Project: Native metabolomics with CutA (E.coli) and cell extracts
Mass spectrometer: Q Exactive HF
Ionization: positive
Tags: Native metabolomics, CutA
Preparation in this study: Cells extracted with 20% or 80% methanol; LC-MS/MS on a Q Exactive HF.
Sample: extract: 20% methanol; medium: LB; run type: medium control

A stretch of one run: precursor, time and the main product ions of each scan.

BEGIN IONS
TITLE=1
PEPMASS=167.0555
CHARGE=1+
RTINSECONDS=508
92.9104 29
125.1071 54
167.0549 100
END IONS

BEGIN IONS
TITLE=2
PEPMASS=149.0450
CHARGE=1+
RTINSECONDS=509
65.0392 22
67.9810 7
73.0475 38
75.0269 21
78.8731 7
91.0579 100
93.0374 49
121.0291 51
121.0378 9
149.0443 47
END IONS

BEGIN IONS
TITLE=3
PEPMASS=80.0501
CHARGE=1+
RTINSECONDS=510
53.0029 63
53.9982 14
54.4874 3
57.5255 3
80.0501 100
END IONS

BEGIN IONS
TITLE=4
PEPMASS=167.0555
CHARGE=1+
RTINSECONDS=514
118.0674 44
134.9611 51
149.0124 49
167.0551 100
END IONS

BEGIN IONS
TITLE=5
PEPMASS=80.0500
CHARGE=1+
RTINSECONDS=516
53.0029 56
53.0395 3
53.9981 13
80.0500 100
END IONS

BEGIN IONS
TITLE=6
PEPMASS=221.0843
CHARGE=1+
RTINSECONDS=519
73.0474 37
91.0578 100
111.0805 3
221.0843 5
END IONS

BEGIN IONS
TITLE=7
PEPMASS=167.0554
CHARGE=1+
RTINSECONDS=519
79.0549 45
107.0859 54
148.9501 47
167.0554 100
END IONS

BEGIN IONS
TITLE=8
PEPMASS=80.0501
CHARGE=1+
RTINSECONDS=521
52.0189 3
52.9180 3
53.0029 66
53.9980 13
58.9716 3
80.0500 100
END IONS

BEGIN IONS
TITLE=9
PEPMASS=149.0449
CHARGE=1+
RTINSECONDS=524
65.0392 19
73.0473 36
75.0269 30
91.0578 100
93.0373 63
115.9709 10
121.0285 80
121.0388 20
149.0442 45
END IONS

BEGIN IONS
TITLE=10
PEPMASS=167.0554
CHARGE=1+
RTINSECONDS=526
79.0546 47
85.9198 40
125.1068 63
139.1234 57
167.0556 100
END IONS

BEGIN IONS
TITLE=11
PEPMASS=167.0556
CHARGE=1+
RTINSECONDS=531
55.0840 47
107.0861 66
125.1073 60
167.0555 100
END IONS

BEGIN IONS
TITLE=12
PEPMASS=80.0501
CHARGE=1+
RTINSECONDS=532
53.0029 61
53.8298 3
53.9981 12
72.2374 3
80.0500 100
END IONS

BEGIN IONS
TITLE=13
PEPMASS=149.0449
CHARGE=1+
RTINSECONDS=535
65.0392 29
73.0474 43
75.0266 21
91.0578 100
93.0372 69
93.0700 10
111.0436 13
121.0289 74
149.0444 59
END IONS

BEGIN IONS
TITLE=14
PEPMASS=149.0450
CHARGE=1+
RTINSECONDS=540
58.9996 8
65.0391 28
73.0474 36
75.0269 26
91.0579 100
93.0371 57
121.0286 56
121.0386 14
144.0364 8
149.0441 43
END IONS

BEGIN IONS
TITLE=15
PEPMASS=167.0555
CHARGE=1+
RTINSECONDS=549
50.9764 41
125.1071 77
167.0557 100
END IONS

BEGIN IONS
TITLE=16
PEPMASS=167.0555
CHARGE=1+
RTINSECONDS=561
94.9538 43
123.8595 54
124.1123 56
125.1073 96
139.1233 58
148.9186 47
167.0557 100
END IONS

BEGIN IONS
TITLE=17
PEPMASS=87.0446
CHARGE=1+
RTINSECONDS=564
53.0029 9
55.0550 16
56.9655 27
59.0499 22
67.0549 4
69.0706 100
75.0103 4
87.0446 93
END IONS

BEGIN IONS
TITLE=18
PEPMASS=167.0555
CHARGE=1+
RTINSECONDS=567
66.0368 29
167.0548 100
END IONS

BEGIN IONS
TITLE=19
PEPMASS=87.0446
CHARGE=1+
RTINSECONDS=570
53.0029 6
55.0550 15
56.9655 24
57.0705 3
59.0499 19
69.0705 100
84.0153 5
87.0446 93
END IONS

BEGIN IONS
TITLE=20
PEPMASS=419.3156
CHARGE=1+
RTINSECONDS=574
57.0706 52
71.0862 100
85.1017 52
86.8627 3
149.0234 93
192.2105 4
303.3188 4
END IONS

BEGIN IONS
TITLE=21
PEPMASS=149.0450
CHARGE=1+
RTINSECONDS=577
65.0390 26
65.0938 11
73.0473 48
75.0268 30
91.0579 100
93.0367 42
121.0286 67
121.0387 19
149.0446 51
END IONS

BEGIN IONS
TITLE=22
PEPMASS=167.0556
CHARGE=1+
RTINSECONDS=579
58.0656 42
125.1077 100
167.0552 99
END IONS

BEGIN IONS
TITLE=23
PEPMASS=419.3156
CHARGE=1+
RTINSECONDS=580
57.0706 56
71.0862 100
85.1017 45
149.0234 93
END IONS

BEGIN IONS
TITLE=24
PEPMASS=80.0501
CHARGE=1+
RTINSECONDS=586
53.0029 56
53.0394 3
53.9982 10
80.0500 100
END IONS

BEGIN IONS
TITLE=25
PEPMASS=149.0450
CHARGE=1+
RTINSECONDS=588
65.0391 26
73.0473 50
75.0266 33
91.0579 100
93.0375 52
115.9345 10
121.0286 72
121.0385 14
149.0446 58
END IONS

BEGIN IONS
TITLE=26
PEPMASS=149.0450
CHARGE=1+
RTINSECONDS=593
65.0394 23
73.0474 46
75.0267 28
91.0580 100
93.0373 68
105.1055 9
107.8431 11
121.0286 64
121.0390 15
149.0443 56
END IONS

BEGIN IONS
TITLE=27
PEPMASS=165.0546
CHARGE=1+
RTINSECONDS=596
79.0547 3
107.0131 1
107.0495 2
107.0606 2
109.0651 1
122.0365 7
135.0442 2
148.0870 2
150.0313 15
165.0547 100
END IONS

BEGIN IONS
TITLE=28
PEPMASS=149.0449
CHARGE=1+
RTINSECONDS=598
53.9347 9
65.0391 24
73.0472 35
75.0268 27
89.8759 8
91.0579 100
93.0375 49
121.0286 69
121.0389 14
149.0441 47
END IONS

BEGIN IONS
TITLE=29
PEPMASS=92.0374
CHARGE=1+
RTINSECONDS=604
52.0189 100
59.9310 22
65.0266 6
87.0954 6
89.0024 46
END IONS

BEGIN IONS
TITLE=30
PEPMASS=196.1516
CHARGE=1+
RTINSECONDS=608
61.0112 6
79.0216 8
81.0703 19
91.0578 100
105.0734 9
105.9948 6
107.0521 13
173.1354 35
END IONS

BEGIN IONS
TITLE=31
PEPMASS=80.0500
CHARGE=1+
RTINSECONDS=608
51.2509 2
52.7861 2
53.0029 58
53.9981 11
54.7314 3
80.0500 100
END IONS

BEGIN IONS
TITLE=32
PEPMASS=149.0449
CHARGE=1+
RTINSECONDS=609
65.0391 25
73.0473 32
75.0266 34
91.0579 100
93.0374 49
121.0285 75
121.0376 13
149.0446 38
END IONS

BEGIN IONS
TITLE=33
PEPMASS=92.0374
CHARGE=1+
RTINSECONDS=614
52.0189 100
59.9310 22
65.0266 6
66.0219 5
89.0024 40
90.0013 12
90.0406 5
92.0382 6
END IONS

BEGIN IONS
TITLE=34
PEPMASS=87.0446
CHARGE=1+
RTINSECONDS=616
53.0028 6
55.0549 18
57.0704 3
59.0498 26
69.0705 100
87.0446 98
END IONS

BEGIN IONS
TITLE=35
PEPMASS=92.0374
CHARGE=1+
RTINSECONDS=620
52.0189 100
59.9308 16
65.0266 11
85.8808 6
89.0023 31
90.0013 11
END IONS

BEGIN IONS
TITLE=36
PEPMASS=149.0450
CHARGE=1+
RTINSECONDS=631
65.0392 19
73.0473 27
75.0269 19
91.0579 100
93.0370 39
101.8556 10
121.0289 74
121.0384 18
149.0444 54
END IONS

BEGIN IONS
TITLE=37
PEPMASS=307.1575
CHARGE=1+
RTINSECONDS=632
197.0107 19
198.9901 19
213.0066 33
214.9858 39
225.0423 16
229.0015 100
232.9953 24
247.0123 33
257.0317 17
275.0430 11
END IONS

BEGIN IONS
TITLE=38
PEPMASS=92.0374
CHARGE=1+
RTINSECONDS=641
52.0189 100
59.9307 12
65.0264 11
66.0219 4
89.0023 23
90.0010 5
92.0374 6
END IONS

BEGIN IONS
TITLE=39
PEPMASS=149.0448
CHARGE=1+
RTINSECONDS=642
65.0391 21
73.0472 28
75.0267 11
91.0579 89
93.0374 24
93.0543 12
111.0448 12
121.0287 100
121.0388 20
149.0450 35
END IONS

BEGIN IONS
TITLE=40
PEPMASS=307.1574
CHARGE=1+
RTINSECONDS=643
197.0113 26
198.9906 15
213.0064 36
214.9857 51
229.0013 100
232.9954 25
239.0577 13
241.0382 15
247.0118 41
257.0321 26
END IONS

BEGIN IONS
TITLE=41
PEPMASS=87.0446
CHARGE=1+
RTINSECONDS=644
53.0029 9
55.0549 26
59.0498 30
69.0705 87
87.0445 100
END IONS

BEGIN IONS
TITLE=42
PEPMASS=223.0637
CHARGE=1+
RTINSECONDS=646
57.0706 13
73.0475 7
91.0578 17
149.0234 100
207.0334 4
207.8414 5
209.0100 5
221.2561 10
221.2815 14
223.0635 29
END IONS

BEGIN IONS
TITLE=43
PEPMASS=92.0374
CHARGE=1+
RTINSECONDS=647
52.0189 100
59.9308 12
65.0267 12
89.0024 26
END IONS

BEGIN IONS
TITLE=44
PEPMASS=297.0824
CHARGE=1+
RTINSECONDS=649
91.0578 38
211.8728 23
266.9983 44
283.0306 100
END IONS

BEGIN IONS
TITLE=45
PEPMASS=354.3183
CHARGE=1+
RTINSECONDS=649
61.0111 40
71.0862 19
75.0267 23
77.0059 23
79.0216 64
93.0371 61
95.0163 100
117.0732 64
131.0884 43
313.2912 20
END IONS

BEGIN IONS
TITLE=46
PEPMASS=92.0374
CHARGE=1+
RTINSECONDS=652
52.0189 100
59.9309 6
65.0264 7
66.0215 7
82.9792 4
89.0023 24
90.0011 6
END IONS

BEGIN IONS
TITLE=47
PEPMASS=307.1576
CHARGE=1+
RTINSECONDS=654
197.0113 23
198.9906 16
213.0064 34
214.9859 48
225.0427 14
229.0015 100
232.9962 26
239.0582 13
247.0121 36
257.0327 20
END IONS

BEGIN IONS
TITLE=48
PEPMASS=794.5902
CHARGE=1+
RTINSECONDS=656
57.0706 18
69.0703 3
71.0859 4
74.0970 100
81.0703 5
83.0861 5
85.1015 3
95.0858 5
109.1010 3
549.4870 11
END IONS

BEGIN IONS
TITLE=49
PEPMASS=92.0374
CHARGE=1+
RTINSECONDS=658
52.0189 100
59.9309 6
65.0267 7
66.0219 5
89.0022 21
END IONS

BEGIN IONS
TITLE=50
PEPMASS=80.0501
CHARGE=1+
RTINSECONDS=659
53.0029 53
53.9981 11
56.0630 3
77.0189 3
80.0501 100
END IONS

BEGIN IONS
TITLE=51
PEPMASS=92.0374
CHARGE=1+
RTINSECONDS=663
52.0189 100
55.0206 4
65.0267 11
66.0219 6
89.0023 25
END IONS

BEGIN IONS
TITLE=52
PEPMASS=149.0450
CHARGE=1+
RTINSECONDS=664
65.0392 39
73.0473 37
75.0265 18
85.9747 14
91.0579 59
93.0370 24
121.0284 100
121.0386 21
134.1164 13
149.0452 43
END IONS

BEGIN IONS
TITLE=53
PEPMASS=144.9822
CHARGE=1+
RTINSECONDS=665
62.9297 24
100.1124 10
103.9561 3
121.9663 100
144.9822 6
END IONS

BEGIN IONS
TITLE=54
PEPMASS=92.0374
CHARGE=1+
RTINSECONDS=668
50.0112 6
52.0189 100
65.0265 11
89.0023 13
END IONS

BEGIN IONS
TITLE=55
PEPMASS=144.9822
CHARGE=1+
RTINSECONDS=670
58.0657 4
62.9297 28
72.0813 4
100.1126 12
103.9559 4
121.9664 100
144.9821 4
END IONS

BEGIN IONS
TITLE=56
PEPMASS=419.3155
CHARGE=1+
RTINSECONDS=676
57.0706 52
71.0862 100
85.1016 43
120.0420 5
149.0236 97
152.0193 5
303.3039 6
303.3380 11
END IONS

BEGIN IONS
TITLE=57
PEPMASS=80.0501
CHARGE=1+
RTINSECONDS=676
53.0029 47
53.0395 4
53.9981 10
80.0501 100
END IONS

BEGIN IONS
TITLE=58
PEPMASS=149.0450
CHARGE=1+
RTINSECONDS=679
65.0391 31
75.0268 20
91.0575 98
121.0292 100
121.0379 28
149.0444 30
END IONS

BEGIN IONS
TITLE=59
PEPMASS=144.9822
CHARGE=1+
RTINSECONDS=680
58.0659 5
62.9297 24
72.0814 4
100.1125 15
103.9561 3
121.9663 100
144.9825 5
END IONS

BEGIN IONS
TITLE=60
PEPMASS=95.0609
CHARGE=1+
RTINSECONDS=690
54.0345 12
59.0425 3
68.0500 12
95.0609 100
END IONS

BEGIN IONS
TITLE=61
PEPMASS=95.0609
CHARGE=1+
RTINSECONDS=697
54.0346 10
57.6558 3
68.0501 17
90.4789 3
95.0608 100
END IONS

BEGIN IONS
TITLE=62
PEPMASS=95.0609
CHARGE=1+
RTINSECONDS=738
51.7836 2
54.0345 10
56.4555 2
58.5925 2
59.5593 1
68.0501 16
95.0609 100
END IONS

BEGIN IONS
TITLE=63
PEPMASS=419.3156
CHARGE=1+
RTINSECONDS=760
57.0706 25
71.0862 45
85.1018 23
149.0234 100
END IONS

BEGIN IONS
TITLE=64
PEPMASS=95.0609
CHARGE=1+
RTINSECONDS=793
53.9982 8
54.0346 16
67.0550 2
68.0502 15
88.0568 2
95.0608 100
END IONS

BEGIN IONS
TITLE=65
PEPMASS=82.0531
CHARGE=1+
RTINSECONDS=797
53.0027 6
53.9981 5
54.0345 45
55.0379 100
67.0298 53
67.0424 12
82.0531 73
END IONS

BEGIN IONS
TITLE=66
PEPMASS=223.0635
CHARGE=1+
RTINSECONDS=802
76.9977 19
91.0576 21
205.2493 19
219.1467 100
223.0622 40
END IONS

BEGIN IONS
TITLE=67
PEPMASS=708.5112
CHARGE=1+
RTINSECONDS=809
55.0281 4
57.0706 17
327.0782 27
383.1405 43
439.2030 65
495.2655 100
551.3284 62
607.3914 35
663.4548 8
END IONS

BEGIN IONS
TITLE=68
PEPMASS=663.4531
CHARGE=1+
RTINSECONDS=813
55.0282 4
57.0705 26
327.0775 42
383.1403 53
439.2029 66
495.2656 100
551.3273 38
607.3878 8
END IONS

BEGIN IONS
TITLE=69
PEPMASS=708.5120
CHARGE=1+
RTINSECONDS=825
57.0705 21
303.3162 7
327.0789 26
383.1410 35
439.2031 60
495.1823 5
495.2657 100
551.3281 59
607.3903 37
663.4500 6
END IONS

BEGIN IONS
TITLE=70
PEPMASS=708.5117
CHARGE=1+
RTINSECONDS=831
55.0283 5
57.0706 16
327.0775 28
383.1409 36
439.2021 53
467.1936 4
495.2658 100
551.3275 64
607.3904 40
663.4495 7
END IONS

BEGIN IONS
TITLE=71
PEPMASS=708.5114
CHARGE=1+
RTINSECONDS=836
55.0285 5
57.0705 15
113.0957 4
327.0780 25
383.1395 40
439.2034 61
495.2652 100
551.3273 53
607.3925 28
663.4534 7
END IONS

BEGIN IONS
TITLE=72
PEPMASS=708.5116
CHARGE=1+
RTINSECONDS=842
57.0705 15
122.9738 4
133.1361 4
327.0799 23
383.1412 45
439.2027 65
495.2660 100
551.3284 55
607.3873 27
663.4512 9
END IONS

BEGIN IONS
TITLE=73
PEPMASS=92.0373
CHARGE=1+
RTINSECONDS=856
52.0188 100
56.0503 17
57.0578 25
65.0264 11
END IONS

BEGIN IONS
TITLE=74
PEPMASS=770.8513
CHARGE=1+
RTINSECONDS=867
90.9771 68
158.9641 65
195.0032 12
226.9515 100
294.9381 3
362.9268 10
END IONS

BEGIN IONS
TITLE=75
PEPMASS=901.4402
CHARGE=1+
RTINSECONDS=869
79.8817 4
105.0059 4
176.9924 10
198.9743 100
198.9944 7
216.9854 4
222.2082 12
765.4659 49
804.4363 5
882.5521 4
END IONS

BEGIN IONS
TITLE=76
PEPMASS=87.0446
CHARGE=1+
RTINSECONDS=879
53.0028 6
55.0549 23
56.9655 42
59.0499 21
68.9433 5
69.0705 100
75.0104 4
84.0156 7
85.0072 9
87.0446 93
END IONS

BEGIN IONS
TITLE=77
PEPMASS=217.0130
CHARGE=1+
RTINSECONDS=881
82.0144 8
100.0247 24
118.0348 13
132.0504 11
155.0705 8
163.9863 100
181.9968 97
188.9918 9
193.9969 65
212.0073 86
END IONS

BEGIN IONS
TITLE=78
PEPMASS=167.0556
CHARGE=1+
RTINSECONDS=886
56.9656 12
84.9601 100
102.9705 19
116.9619 24
125.1074 26
125.9534 17
134.9727 46
149.0117 36
END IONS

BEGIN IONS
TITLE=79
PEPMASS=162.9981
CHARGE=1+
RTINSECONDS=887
80.9319 5
80.9457 24
97.0082 12
98.9561 8
116.9664 55
121.0656 5
121.9581 14
139.9822 100
145.0074 8
151.0184 15
END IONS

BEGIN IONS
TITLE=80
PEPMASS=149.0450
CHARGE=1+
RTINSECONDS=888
65.0392 12
73.0473 35
75.0268 16
91.0578 100
93.0377 35
105.9626 20
114.0736 8
121.0285 45
121.0387 13
149.0440 40
END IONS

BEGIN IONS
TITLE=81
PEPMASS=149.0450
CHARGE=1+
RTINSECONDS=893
65.0391 19
73.0473 47
75.0266 28
91.0579 100
93.0376 58
105.9632 12
115.9698 12
121.0286 59
121.0384 16
149.0449 37
END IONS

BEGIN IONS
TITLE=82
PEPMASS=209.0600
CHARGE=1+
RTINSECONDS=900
123.0236 59
133.0077 14
135.0234 100
149.0384 9
153.0335 43
161.0386 15
173.0396 30
185.9280 19
203.9384 72
209.0604 74
END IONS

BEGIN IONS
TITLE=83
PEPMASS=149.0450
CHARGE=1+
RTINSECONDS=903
65.0391 18
73.0473 46
75.0266 34
91.0580 100
93.0376 38
115.9701 11
121.0285 35
121.0386 8
149.0449 34
END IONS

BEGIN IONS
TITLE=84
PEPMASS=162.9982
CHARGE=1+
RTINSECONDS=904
80.9456 25
97.0081 14
98.9562 8
116.9665 53
133.0074 6
135.0233 5
137.0393 4
139.9822 100
145.0074 9
151.0181 18
END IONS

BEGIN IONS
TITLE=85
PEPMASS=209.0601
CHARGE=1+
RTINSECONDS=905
123.0234 65
133.0076 21
135.0234 100
147.0232 9
153.0340 52
161.0387 12
173.0386 42
185.9273 15
203.9382 63
209.0604 84
END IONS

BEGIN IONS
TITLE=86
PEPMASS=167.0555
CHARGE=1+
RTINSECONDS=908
79.0547 33
124.1121 26
139.1224 35
155.1790 27
160.9723 29
167.0551 100
END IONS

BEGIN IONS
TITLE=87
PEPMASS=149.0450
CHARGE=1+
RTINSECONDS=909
56.9930 8
65.0393 17
73.0473 32
75.0267 25
91.0580 100
93.0373 44
115.9705 14
121.0286 49
121.0387 15
149.0443 42
END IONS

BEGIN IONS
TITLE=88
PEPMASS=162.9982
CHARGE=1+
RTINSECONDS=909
80.9456 27
97.0080 15
98.9562 7
116.9664 52
133.0077 5
135.0229 5
137.0390 5
139.9822 100
145.0071 9
151.0182 18
END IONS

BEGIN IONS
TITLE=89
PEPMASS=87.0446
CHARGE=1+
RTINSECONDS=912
53.0029 7
55.0549 7
56.9655 38
59.0499 14
69.0705 100
70.0658 8
84.0156 7
87.0446 74
END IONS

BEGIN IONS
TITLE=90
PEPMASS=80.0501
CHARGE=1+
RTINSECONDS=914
53.0029 59
53.9981 10
66.0300 5
80.0500 100
END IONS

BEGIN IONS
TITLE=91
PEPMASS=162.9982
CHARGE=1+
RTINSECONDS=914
80.9456 25
97.0080 17
98.9559 9
116.9664 51
133.0077 7
135.0227 5
137.0386 5
139.9821 100
145.0077 10
151.0181 21
END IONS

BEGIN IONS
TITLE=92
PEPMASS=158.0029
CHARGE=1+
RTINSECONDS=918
55.9351 3
72.0814 5
78.9977 7
97.0080 40
102.0917 4
106.9923 22
113.0601 5
125.0027 100
148.0189 4
END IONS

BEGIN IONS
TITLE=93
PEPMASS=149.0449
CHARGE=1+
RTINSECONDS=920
63.0025 9
65.0391 10
73.0473 34
75.0264 18
91.0578 100
93.0372 46
115.9700 10
121.0284 39
121.0389 16
149.0445 39
END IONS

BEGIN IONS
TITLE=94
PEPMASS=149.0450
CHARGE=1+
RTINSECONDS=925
65.0394 13
73.0475 39
75.0268 23
91.0579 100
93.0372 48
115.9704 9
121.0289 38
121.0373 7
133.0147 8
149.0450 29
END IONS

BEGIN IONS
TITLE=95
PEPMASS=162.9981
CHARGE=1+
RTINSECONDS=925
80.9456 26
97.0080 21
98.9562 6
116.9664 52
133.0078 8
135.0234 6
137.0389 8
139.9821 100
145.0076 13
151.0183 28
END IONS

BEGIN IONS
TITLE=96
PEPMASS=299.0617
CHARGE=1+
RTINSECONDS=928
73.0475 8
91.0577 14
131.9553 4
171.8372 5
204.7616 5
225.1021 7
268.9975 13
283.0287 15
285.0287 27
299.0617 100
END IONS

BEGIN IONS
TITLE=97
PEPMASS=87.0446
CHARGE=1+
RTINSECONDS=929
53.0029 6
55.0549 8
56.9654 27
59.0498 12
69.0705 100
70.0659 11
84.0155 6
87.0446 68
END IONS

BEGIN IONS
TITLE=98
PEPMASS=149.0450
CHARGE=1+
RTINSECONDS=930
65.0395 17
72.0962 8
73.0474 41
75.0268 20
91.0580 100
93.0373 43
121.0287 33
121.0392 9
121.0644 10
149.0446 45
END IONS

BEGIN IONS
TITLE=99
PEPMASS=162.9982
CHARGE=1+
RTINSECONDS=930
80.9456 29
97.0080 25
98.9561 6
116.9665 49
133.0075 8
135.0230 8
137.0392 8
139.9822 100
145.0077 17
151.0183 34
END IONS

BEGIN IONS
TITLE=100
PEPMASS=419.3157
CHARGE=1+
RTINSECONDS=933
57.0705 53
71.0862 100
85.1017 47
149.0234 77
END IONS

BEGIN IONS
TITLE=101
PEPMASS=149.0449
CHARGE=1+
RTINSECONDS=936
65.0392 13
73.0474 26
75.0268 19
91.0579 100
93.0373 41
115.9700 13
121.0287 30
149.0448 37
END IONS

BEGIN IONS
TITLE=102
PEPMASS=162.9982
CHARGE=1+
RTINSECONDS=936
80.9456 26
97.0080 25
98.9562 6
116.9664 51
133.0079 9
135.0233 8
137.0390 8
139.9822 100
145.0076 18
151.0182 35
END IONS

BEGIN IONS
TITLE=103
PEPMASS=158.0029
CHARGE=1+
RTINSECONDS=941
72.0813 5
78.9976 7
97.0080 39
106.9923 21
113.0598 4
125.0026 100
END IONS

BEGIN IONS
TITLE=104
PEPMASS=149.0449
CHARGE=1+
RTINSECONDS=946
52.9041 7
65.0393 8
73.0474 32
75.0268 25
91.0578 100
93.0373 53
110.0492 7
111.0442 9
121.0285 37
149.0448 45
END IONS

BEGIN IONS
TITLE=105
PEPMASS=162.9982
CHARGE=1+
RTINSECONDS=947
80.9455 23
97.0081 23
116.9664 50
125.0027 7
133.0078 11
135.0231 6
137.0387 7
139.9822 100
145.0074 17
151.0183 37
END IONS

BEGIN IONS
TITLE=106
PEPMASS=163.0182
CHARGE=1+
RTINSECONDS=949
80.9456 25
97.0080 26
98.9560 8
116.9664 51
133.0077 9
137.0390 8
139.9821 100
145.0077 17
151.0182 36
163.0181 50
END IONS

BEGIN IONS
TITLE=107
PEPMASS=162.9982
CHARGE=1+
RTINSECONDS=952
80.9456 27
97.0081 26
98.9561 7
116.9665 55
125.0026 7
133.0078 10
135.0231 6
139.9823 100
145.0077 14
151.0181 34
END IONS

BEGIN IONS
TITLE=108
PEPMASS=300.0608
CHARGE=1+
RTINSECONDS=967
91.0578 19
97.9262 12
269.9959 24
286.0291 100
300.0617 43
END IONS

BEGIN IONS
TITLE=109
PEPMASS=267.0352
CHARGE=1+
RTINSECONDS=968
73.0474 39
91.0579 100
127.9482 8
221.9280 15
221.9514 14
227.0219 12
229.0011 25
252.9828 28
265.0210 16
267.0319 13
END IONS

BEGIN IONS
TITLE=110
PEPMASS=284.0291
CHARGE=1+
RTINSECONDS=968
73.0472 21
91.0576 51
92.0571 24
93.0545 21
269.9769 100
269.9998 63
END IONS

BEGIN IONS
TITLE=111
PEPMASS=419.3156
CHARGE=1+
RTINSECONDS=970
57.0706 48
71.0862 100
85.1017 47
149.0234 84
END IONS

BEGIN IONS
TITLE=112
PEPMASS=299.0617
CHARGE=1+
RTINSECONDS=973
73.0476 13
91.0577 26
93.0547 11
227.0398 8
267.0181 6
268.9965 39
283.0526 12
284.0291 5
285.0279 100
299.0610 23
END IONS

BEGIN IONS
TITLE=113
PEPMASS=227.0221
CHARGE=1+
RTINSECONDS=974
88.0544 47
113.9640 88
131.9742 100
END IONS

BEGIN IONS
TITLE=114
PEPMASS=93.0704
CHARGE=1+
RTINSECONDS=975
53.0393 35
57.0341 9
76.0200 6
76.0254 7
77.0393 11
91.0547 100
93.0704 49
END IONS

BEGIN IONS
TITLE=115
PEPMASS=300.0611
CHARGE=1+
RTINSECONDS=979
51.0318 12
69.0549 12
73.0903 12
221.2736 48
269.9960 37
284.0515 18
286.0283 100
300.0598 23
END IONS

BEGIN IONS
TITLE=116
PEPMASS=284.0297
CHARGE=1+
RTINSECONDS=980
73.0474 44
91.0578 85
93.0546 29
170.0778 20
228.0418 21
231.9983 19
267.9955 24
269.9768 99
269.9993 100
END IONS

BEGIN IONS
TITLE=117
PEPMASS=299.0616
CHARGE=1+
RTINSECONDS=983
73.0473 9
91.0578 27
93.0546 7
225.0431 5
225.0855 3
227.0405 11
268.9966 38
283.0488 17
285.0274 100
299.0617 14
END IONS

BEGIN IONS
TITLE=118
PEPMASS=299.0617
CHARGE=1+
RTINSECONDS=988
73.0474 11
91.0579 23
93.0547 6
225.0842 3
227.0404 8
268.9966 39
283.0518 17
284.0322 4
285.0280 100
299.0614 10
END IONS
